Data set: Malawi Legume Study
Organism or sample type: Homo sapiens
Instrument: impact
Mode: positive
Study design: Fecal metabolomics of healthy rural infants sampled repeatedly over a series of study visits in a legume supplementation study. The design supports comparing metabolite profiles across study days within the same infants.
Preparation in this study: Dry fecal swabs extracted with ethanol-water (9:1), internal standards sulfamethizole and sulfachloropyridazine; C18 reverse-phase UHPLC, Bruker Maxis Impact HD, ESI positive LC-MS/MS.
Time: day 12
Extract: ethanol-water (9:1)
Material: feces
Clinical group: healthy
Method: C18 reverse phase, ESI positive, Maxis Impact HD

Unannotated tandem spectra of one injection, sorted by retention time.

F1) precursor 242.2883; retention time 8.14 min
184.892:100 186.088:42 184.133:40

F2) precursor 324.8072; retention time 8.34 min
284.297:100 285.299:22 158.967:12 284.217:7 261.895:7 85.106:6 95.091:5 284.816:5 209.074:5 184.977:5 286.991:5 308.900:5 98.112:4 256.886:4 193.166:4 258.883:4 153.090:4

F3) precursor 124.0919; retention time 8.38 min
124.090:100 115.964:2 82.071:2 83.066:2 119.955:1

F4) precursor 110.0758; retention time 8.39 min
97.015:100 88.009:44 106.020:38 87.006:17 91.014:16 89.009:15 110.074:12

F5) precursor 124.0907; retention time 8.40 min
124.091:100 83.063:2 116.975:1 84.051:1

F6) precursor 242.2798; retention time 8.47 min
141.154:100 225.898:83 200.092:80 99.121:67 202.871:60 85.108:57

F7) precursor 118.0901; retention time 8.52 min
118.090:100 76.932:4 94.951:3

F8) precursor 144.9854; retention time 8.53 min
121.970:100 144.987:27 131.964:24 104.049:7 86.109:6 132.966:4

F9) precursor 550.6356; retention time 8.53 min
298.345:100 547.502:61 384.742:54 80.953:52 493.835:49 547.341:42 282.290:41 223.235:40 297.905:40 303.190:39 338.934:39 218.198:36 308.262:36 320.859:35 193.125:34 199.170:34 284.805:34 107.969:33

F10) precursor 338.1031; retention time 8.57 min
338.105:100 114.097:66 251.916:60 162.141:58 147.119:53 109.108:38 336.090:36 264.274:30

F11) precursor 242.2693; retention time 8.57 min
90.980:100 85.099:61 228.897:43 184.890:35

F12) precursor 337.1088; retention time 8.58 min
337.108:100 171.059:9 174.059:7 335.186:7 232.885:6 273.155:5

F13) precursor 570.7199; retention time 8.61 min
570.716:100 80.952:23 568.561:17 352.807:14 190.906:13 336.924:13 247.019:13 481.797:11 200.949:10 204.093:10 262.095:10 266.283:10 526.841:10 106.072:9 404.172:9 285.307:9 301.096:9 446.868:9

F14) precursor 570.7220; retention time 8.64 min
570.719:100 568.565:38 482.776:15 186.129:13 286.806:13 426.809:10 184.891:9 274.166:9 519.027:9 353.801:8 527.358:8 222.911:8 282.282:8 381.849:8 83.090:7 242.847:7 567.628:7 432.034:7

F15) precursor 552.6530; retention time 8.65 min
550.628:100 190.906:10 216.922:10 266.303:8 298.355:6 186.126:6 384.728:5 188.080:5 471.310:5 132.992:4 491.061:4 184.893:4

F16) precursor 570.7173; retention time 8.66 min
570.724:100 568.570:12 300.290:12 273.186:10 236.091:9 402.748:9 226.080:8 85.071:8 321.921:8 176.068:7 196.999:7 353.813:7 320.969:7 144.066:6 216.927:6 402.722:6 157.103:6 208.919:6

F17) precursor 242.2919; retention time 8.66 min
107.969:100 90.979:93 197.995:61 184.885:52 130.973:45 233.907:39

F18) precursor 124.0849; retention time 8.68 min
116.965:100 83.069:86 84.053:81

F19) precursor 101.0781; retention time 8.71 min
101.075:100 101.060:24 100.509:7 100.114:6

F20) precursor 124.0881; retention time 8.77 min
124.091:100 83.065:1

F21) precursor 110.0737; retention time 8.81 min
97.015:100 106.021:86 110.072:43 105.990:24 79.002:22 102.959:13

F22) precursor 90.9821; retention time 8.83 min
88.009:100

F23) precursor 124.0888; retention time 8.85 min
124.090:100 83.066:3 116.977:2 97.043:1

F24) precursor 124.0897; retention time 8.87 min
124.090:100 83.062:1 116.975:1

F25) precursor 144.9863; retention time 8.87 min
121.970:100 144.984:32 131.964:19 123.968:9

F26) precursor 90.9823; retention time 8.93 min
87.512:100 88.011:69

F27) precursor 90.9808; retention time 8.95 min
88.007:100 78.999:39

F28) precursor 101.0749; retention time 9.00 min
101.074:100 98.013:9 83.092:7 99.016:7 76.941:5

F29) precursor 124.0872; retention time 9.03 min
124.091:100 83.067:3 116.979:1 84.061:1 115.969:1

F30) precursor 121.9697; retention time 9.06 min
121.969:100 95.060:27

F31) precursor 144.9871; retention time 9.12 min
121.969:100 144.985:24 131.968:17

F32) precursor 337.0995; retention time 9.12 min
184.893:100 186.868:71 223.921:71 203.054:69 152.971:66 335.225:60 251.106:51 322.344:49 151.100:46

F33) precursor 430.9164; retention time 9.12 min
226.952:100 429.323:33 90.981:28 429.368:23 228.958:18 181.101:14 201.142:14 205.128:10 158.965:9 80.951:9 213.054:9 368.350:9 163.115:8 165.092:8 429.285:8 149.138:8 341.172:8 410.968:8

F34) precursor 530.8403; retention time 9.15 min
226.952:100 158.967:44 185.896:15 336.791:12 231.798:12 183.988:11 284.817:10 368.897:9 136.011:9 365.093:9 170.986:8 227.952:8 342.777:8 352.812:8 292.778:8 184.891:8 296.057:8 362.931:8

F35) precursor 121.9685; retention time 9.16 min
121.969:100 83.065:21

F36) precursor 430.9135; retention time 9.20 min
226.951:100 90.980:37 158.963:27 429.316:25 429.374:22 361.222:15 382.250:11 165.093:11 397.246:11 195.106:10 159.969:9 238.960:8 343.246:8 177.098:8 184.891:8 228.953:8 320.851:8 429.232:8

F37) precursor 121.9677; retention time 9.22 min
121.971:100 105.072:6

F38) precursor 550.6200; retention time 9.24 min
216.927:100 190.904:55 298.345:47 243.941:32 242.953:30 317.945:29 80.958:26 198.141:26 459.356:24 296.323:23 525.407:22 107.975:21 226.950:21 288.954:21 81.005:20 300.977:19 337.953:19 416.951:19

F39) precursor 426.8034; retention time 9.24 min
90.982:100 226.952:16 259.889:12 190.911:12 190.980:11 158.964:11 258.901:10 260.867:8 82.951:8 425.270:8 362.930:8 299.124:7 242.282:7 242.860:7 260.174:7 191.015:7 361.233:7 209.921:6

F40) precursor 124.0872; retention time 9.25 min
124.090:100 83.066:2 95.888:1 78.040:1 115.967:1

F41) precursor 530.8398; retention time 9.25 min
226.953:100 90.980:52 158.966:17 191.907:17 272.965:11 190.906:10 418.848:9 299.160:9 209.913:8 210.956:8 291.178:8 307.220:8 132.989:7 225.023:7 352.801:7 404.827:7 135.002:7 362.931:7

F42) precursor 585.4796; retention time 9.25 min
585.484:100 582.368:41 190.902:30 80.953:26 184.891:25 284.814:24 216.925:18 310.839:17 574.726:16 583.368:15 295.244:15 472.671:15 515.028:15 265.285:14 469.737:14 565.372:14 170.031:13 273.105:13

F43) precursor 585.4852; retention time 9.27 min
585.482:100 582.373:33 80.950:25 158.966:22 352.797:21 200.918:20 370.796:15 583.896:13 226.956:13 416.909:13 208.908:12 252.882:11 417.025:11 184.891:11 357.872:11 253.144:10 302.828:10 542.164:10

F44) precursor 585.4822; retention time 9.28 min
585.487:100 582.365:21 190.906:14 226.955:13 216.930:12 582.864:12 558.036:12 263.954:10 305.192:10 190.932:9 299.135:9 303.230:9 336.929:8 404.811:8 420.888:8 188.914:8 525.764:8 80.953:7

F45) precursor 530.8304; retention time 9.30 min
226.952:100 90.982:39 158.964:17 366.891:8 190.904:8 355.955:7 200.957:6 256.967:6 511.685:6 273.790:5 204.968:5 256.923:5 352.799:5 183.122:5 185.889:5 294.953:5 324.990:5 190.019:4

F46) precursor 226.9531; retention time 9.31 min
90.982:100 158.964:17 184.985:11 117.968:5 176.976:5 226.956:5 211.101:4 127.119:4

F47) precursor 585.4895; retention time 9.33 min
585.482:100 583.471:16 582.879:14 254.917:11 190.904:11 248.856:10 352.890:10 352.918:9 216.926:9 222.983:9 226.957:9 582.376:9 416.767:9 296.959:8 462.204:8 249.878:8 379.919:8 583.776:8

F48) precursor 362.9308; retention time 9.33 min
226.951:100 90.982:78 158.965:56 190.020:8 180.918:7 347.112:7 181.062:6 184.886:6 235.011:6 296.901:5 361.127:5

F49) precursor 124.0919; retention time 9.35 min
124.091:100 83.066:2 84.066:2

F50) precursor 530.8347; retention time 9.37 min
226.954:100 90.981:27 158.967:20 296.871:14 190.906:13 352.799:11 200.961:10 117.096:9 227.952:9 239.184:9 214.996:9 177.137:8 260.909:7 359.218:7 173.142:7 465.229:7 414.883:6 466.970:6

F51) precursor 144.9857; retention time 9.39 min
121.970:100 144.984:27 131.964:10

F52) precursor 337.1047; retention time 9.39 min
337.107:100 268.998:16 335.217:13 267.069:9 266.322:9 270.032:9 226.949:7 80.950:7 242.848:7 158.029:6 167.038:6 335.069:6 335.177:6 335.277:6 132.985:5 335.251:5 170.074:5 246.987:5

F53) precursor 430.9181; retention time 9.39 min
226.954:100 158.966:29 90.982:24 429.312:20 184.890:10 294.945:9 200.983:8 233.028:7 165.097:7 369.305:7 91.981:6 428.316:6 149.100:6 80.952:5 206.907:5 169.036:5 429.270:5 194.983:5

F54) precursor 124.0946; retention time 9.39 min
83.062:100 107.062:87 82.073:55 116.974:42

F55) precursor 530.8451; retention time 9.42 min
226.952:100 90.980:39 158.971:18 91.986:7 257.119:7 269.008:6 277.904:6 172.982:6 228.956:6 493.231:6 149.026:5 230.043:5 328.906:5 394.892:5 295.941:5 483.121:5 346.786:5 227.956:4

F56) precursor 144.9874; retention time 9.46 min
121.970:100 144.985:20 131.966:15 123.967:8

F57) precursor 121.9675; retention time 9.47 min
121.971:100 80.945:8

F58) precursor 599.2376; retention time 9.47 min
232.911:100 162.910:46 226.952:44 184.891:37 164.930:35 158.970:25 231.896:24 531.239:23 214.911:22 230.900:21 596.378:21 146.925:17 597.385:16 329.003:16 599.236:16 233.920:15 146.909:14 184.861:14

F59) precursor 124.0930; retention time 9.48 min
124.091:100 83.064:3 116.978:2

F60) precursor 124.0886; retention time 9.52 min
124.091:100 97.079:1 106.060:1

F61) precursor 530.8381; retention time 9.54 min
226.952:100 158.966:23 90.980:16 227.951:5 184.904:5 198.028:5 339.013:5 190.907:5 196.967:5 198.063:5 242.858:4 292.954:4 294.918:4 80.951:4 284.823:4 304.998:4

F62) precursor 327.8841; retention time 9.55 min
90.981:100 158.966:48 158.943:8 132.991:5 191.908:5 283.154:5 309.002:5 230.894:4

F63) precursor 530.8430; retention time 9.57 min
226.953:100 158.968:24 90.982:17 362.920:8 159.967:5 227.953:5 461.005:5 327.057:5 430.134:5 97.067:5 274.944:5 390.174:4 415.964:4 298.916:4

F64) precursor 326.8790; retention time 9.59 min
90.983:100 158.966:60 325.192:8 279.909:7 91.984:5 176.980:5 251.904:5 281.902:5 269.924:5 212.879:4 309.140:4 251.127:4 286.819:4 286.987:4

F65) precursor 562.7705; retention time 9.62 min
226.956:100 158.969:64 90.981:36 559.514:35 560.394:20 362.909:18 190.903:15 326.880:13 159.968:10 560.509:10 559.395:8 226.825:7 380.362:7 270.960:7 519.979:7 560.989:7 264.278:6 310.317:6

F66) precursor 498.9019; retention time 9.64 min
226.955:100 90.982:35 158.965:34 362.936:15 252.894:7 159.973:6 90.966:6 388.843:5 237.113:4 273.171:4 457.304:4 260.122:4 271.308:4

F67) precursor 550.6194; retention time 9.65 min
158.965:100 216.920:95 226.958:79 298.353:68 243.940:55 547.377:36 95.087:35 140.071:33 531.124:33 222.978:31 485.027:31 244.926:30 292.222:30 310.828:30 244.002:29 296.059:29 346.237:29 90.982:27

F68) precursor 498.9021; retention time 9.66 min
226.955:100 158.967:86 90.981:60 362.921:30 227.958:16 302.963:10 252.882:10 364.922:9 319.198:8 384.872:8 178.095:7 91.985:7 161.021:6 360.019:6 261.014:6 264.026:6 280.117:6 363.890:6

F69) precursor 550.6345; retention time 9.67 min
550.630:100 226.955:8 158.966:6 216.928:4 296.334:3 197.136:3 243.941:3 316.853:3 547.339:3 384.982:2 298.342:2 483.199:2 157.097:2 414.990:2 422.990:2 175.143:2 122.109:2 229.005:2

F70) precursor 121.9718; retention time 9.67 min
121.970:100 80.946:5 83.064:5 98.959:5

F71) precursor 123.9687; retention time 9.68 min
123.972:100 116.972:19 97.065:19

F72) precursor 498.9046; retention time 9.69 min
226.953:100 158.965:25 362.926:17 90.982:15 184.889:10 173.030:8 227.957:8 294.945:7 295.901:7 320.828:6 163.990:6 495.559:5 496.348:5 203.103:5 247.956:5 327.122:5 341.165:5 226.897:4

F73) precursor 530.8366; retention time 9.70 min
226.953:100 90.982:34 158.962:18 227.957:8 371.188:6 418.943:6 190.923:6 261.090:6 397.920:5 487.313:5 291.909:5 362.935:5 207.961:5 465.239:5 216.920:4 377.191:4 508.348:4

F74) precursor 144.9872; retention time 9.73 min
121.970:100 144.984:24 131.964:13 123.967:5
